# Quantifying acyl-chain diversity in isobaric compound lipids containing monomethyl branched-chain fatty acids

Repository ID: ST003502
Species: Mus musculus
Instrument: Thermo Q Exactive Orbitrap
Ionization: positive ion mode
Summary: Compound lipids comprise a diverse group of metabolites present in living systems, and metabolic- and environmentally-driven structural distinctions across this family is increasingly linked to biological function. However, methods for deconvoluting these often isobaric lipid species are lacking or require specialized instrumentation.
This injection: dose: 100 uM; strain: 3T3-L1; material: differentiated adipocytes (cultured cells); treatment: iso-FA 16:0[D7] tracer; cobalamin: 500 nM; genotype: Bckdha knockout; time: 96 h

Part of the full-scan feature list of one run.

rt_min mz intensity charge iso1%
12.95 824.7675 3.5e5 1 48
13.09 848.7692 4.7e5 1 59
13.09 850.7843 4.5e5 - -
13.09 822.7534 4.3e5 1 54
13.09 820.7380 3.7e5 1 57
13.26 848.7691 7.5e5 1 61
13.26 850.7842 7.0e5 1 50
13.26 822.7532 6.7e5 1 55
13.26 820.7381 5.8e5 1 57
13.26 876.8002 4.0e5 1 66
13.26 824.7674 3.1e5 1 55
13.32 848.7692 1.0e6 1 57
13.32 822.7529 1.0e6 1 51
13.32 850.7838 9.3e5 1 54
13.32 820.7378 8.9e5 1 53
13.32 824.7675 4.8e5 1 49
13.32 846.7537 4.6e5 1 64
13.32 874.7847 3.6e5 1 65
13.38 848.7688 8.3e5 1 58
13.38 850.7838 7.8e5 1 55
13.38 822.7528 7.6e5 1 53
13.38 820.7376 6.3e5 1 64
13.38 876.7998 4.4e5 - -
13.38 846.7534 3.5e5 1 68
13.38 878.8143 3.1e5 - -
13.45 848.7688 1.1e6 1 59
13.45 822.7530 1.0e6 1 56
13.45 820.7378 9.5e5 1 54
13.45 824.7674 5.5e5 1 49
13.45 846.7534 4.8e5 1 62
13.45 874.7849 3.4e5 1 74
13.45 818.7226 3.1e5 1 59
13.49 848.7689 1.1e6 1 58
13.49 822.7530 1.1e6 1 52
13.49 850.7839 9.4e5 1 56
13.49 820.7379 9.2e5 1 57
13.49 846.7536 5.3e5 1 55
13.49 824.7674 4.9e5 1 58
13.49 431.3836 4.1e5 1 28
13.49 874.7846 3.5e5 1 65
13.49 877.8037 3.4e5 - -
13.49 818.7223 3.2e5 1 66
13.59 408.3099 3.7e5 - -
13.68 822.7530 2.2e6 1 53
13.68 848.7691 2.2e6 1 58
13.68 820.7379 2.1e6 1 53
13.68 850.7840 1.7e6 1 52
13.68 846.7537 1.1e6 1 68
13.68 876.8001 9.7e5 - -
13.68 818.7226 7.8e5 1 61
13.68 827.7083 7.3e5 - -
13.68 794.7217 6.8e5 1 53
13.68 825.6933 6.6e5 1 50
13.68 874.7850 6.1e5 1 73
13.68 878.8147 5.6e5 - -
13.68 792.7065 5.1e5 1 55
13.68 834.7536 4.3e5 1 50
13.68 836.7683 4.1e5 1 47
13.68 862.7845 3.5e5 - -
13.68 829.7966 3.5e5 1 61
13.68 829.7233 3.3e5 - -
13.73 850.7842 1.3e6 - -
13.73 822.7532 1.1e6 - -
13.73 876.8003 8.0e5 1 67
13.73 878.8147 5.4e5 1 52
13.73 853.7240 4.3e5 1 59
13.73 855.7388 3.7e5 - -
13.73 828.7120 3.5e5 - -
13.74 236.0832 6.6e5 - -
13.79 363.2521 5.8e5 - -
13.79 405.2444 3.3e5 - -
13.90 848.7692 9.8e5 1 54
13.90 822.7531 8.9e5 1 54
13.90 850.7844 8.1e5 1 65
13.90 820.7379 7.6e5 1 50
13.90 846.7538 3.6e5 1 77
13.90 878.8150 3.5e5 1 49
13.90 284.2941 3.4e5 - -
13.96 822.7528 1.6e6 1 56
13.96 820.7376 1.5e6 1 55
13.96 848.7690 1.4e6 1 61
13.96 850.7839 1.2e6 1 58
13.96 846.7535 7.8e5 1 59
13.96 876.7998 7.1e5 1 60
13.96 818.7223 5.6e5 1 58
13.96 874.7846 4.7e5 - -
13.96 794.7218 4.6e5 1 47
13.96 878.8142 3.9e5 1 52
13.96 792.7066 3.4e5 - -
14.01 758.5685 2.5e6 1 42
14.01 820.7379 2.2e6 1 53
14.01 406.2521 2.1e6 1 32
14.01 822.7530 1.7e6 1 54
14.01 734.5672 1.6e6 - -
14.01 848.7689 1.6e6 1 61
14.01 780.5529 1.5e6 1 54
14.01 782.5678 1.3e6 - -
14.01 565.5660 1.2e6 - -
14.01 786.5996 1.2e6 - -
14.01 537.5347 1.2e6 - -
14.01 808.5844 1.0e6 - -
14.01 746.5680 1.0e6 - -
14.01 818.7229 9.9e5 1 62
14.01 850.7843 9.9e5 1 53
14.01 846.7540 9.7e5 1 60
14.01 637.3046 8.9e5 - -
14.01 546.3999 8.7e5 1 31
14.01 590.4260 8.7e5 1 30
14.01 788.6142 8.3e5 1 52
14.01 634.4524 7.9e5 1 31
14.01 368.4243 7.9e5 1 26
14.01 794.7219 7.6e5 1 51
14.01 678.4768 7.6e5 1 35
14.01 502.3730 7.3e5 1 31
14.01 784.5837 6.4e5 - -
14.01 663.4523 6.3e5 1 56
14.01 792.7065 6.3e5 1 64
14.01 279.0927 6.0e5 - -
14.01 593.5971 5.3e5 - -
14.01 682.3627 5.3e5 - -
14.01 358.3671 5.1e5 - -
14.01 722.5046 5.0e5 1 52
14.01 526.4304 4.8e5 - -
14.01 874.7853 4.8e5 - -
14.01 458.3468 4.7e5 - -
14.01 482.4044 4.4e5 - -
14.01 520.5080 4.3e5 - -
14.01 724.4097 4.0e5 - -
14.01 570.4565 3.9e5 1 35
14.01 766.5314 3.8e5 1 56
14.01 654.5664 3.5e5 - -
14.01 764.5734 3.4e5 - -
14.01 614.4828 3.3e5 - -
14.01 834.7532 3.2e5 1 58
14.01 811.6027 3.1e5 - -
14.03 732.5527 2.3e6 - -
14.08 822.7529 1.9e6 1 57
14.08 848.7690 1.8e6 1 61
14.08 820.7377 1.7e6 1 56
14.08 850.7838 1.4e6 1 52
14.08 846.7533 9.5e5 1 59
14.08 876.7999 8.1e5 1 55
14.08 732.5524 6.2e5 1 44
14.08 760.5836 5.6e5 1 41
14.08 794.7217 5.3e5 - -
14.08 874.7849 5.2e5 1 71
14.08 878.8145 4.7e5 - -
14.08 758.5680 4.0e5 - -
14.08 834.7532 3.8e5 - -
14.08 819.7260 3.7e5 - -
14.08 836.7686 3.2e5 1 55
14.14 822.7528 1.5e6 - -
14.14 846.7535 7.4e5 - -
14.14 818.7221 5.3e5 1 56
14.14 794.7219 4.8e5 - -
14.14 792.7063 3.2e5 - -
14.17 848.7688 1.4e6 1 56
14.17 820.7376 1.3e6 1 50
14.17 822.7529 1.2e6 1 58
14.17 846.7533 6.5e5 1 62
14.17 824.7674 6.0e5 - -
14.17 874.7845 4.9e5 - -
14.17 794.7217 3.9e5 - -
14.20 848.7687 1.7e6 1 52
14.20 820.7376 1.7e6 1 48
14.20 822.7527 1.7e6 1 53
14.20 850.7839 1.3e6 - -
14.20 846.7534 8.4e5 1 59
14.20 876.7999 7.6e5 1 58
14.20 824.7669 7.6e5 1 44
14.20 818.7220 6.0e5 1 67
14.20 794.7216 5.1e5 1 54
14.20 874.7848 4.9e5 1 69
14.20 878.8144 4.7e5 - -
14.20 792.7064 3.8e5 1 59
14.20 732.5521 3.4e5 1 45
14.36 850.7831 3.1e6 1 52
14.36 846.7529 2.2e6 1 56
14.36 818.7220 1.8e6 1 51
14.36 876.7994 1.6e6 1 62
14.36 794.7213 1.5e6 1 54
14.36 874.7839 1.2e6 1 64
14.36 792.7059 1.1e6 1 48
14.36 834.7527 7.7e5 1 54
14.36 796.7363 7.3e5 1 50
14.36 836.7678 6.9e5 1 48
14.36 829.7961 6.4e5 1 59
14.36 827.7803 5.0e5 1 53
14.36 808.7363 4.9e5 - -
14.36 855.8119 4.9e5 1 59
14.36 862.7839 4.9e5 1 57
14.36 857.8275 4.9e5 1 50
14.36 806.7212 4.0e5 1 51
14.36 827.7077 3.9e5 1 47
14.36 872.7682 3.9e5 1 59
14.36 864.7989 3.8e5 1 40
14.36 825.6924 3.7e5 1 52
14.36 902.8149 3.7e5 1 86
14.36 904.8300 3.5e5 1 50
14.36 896.7678 3.3e5 1 53
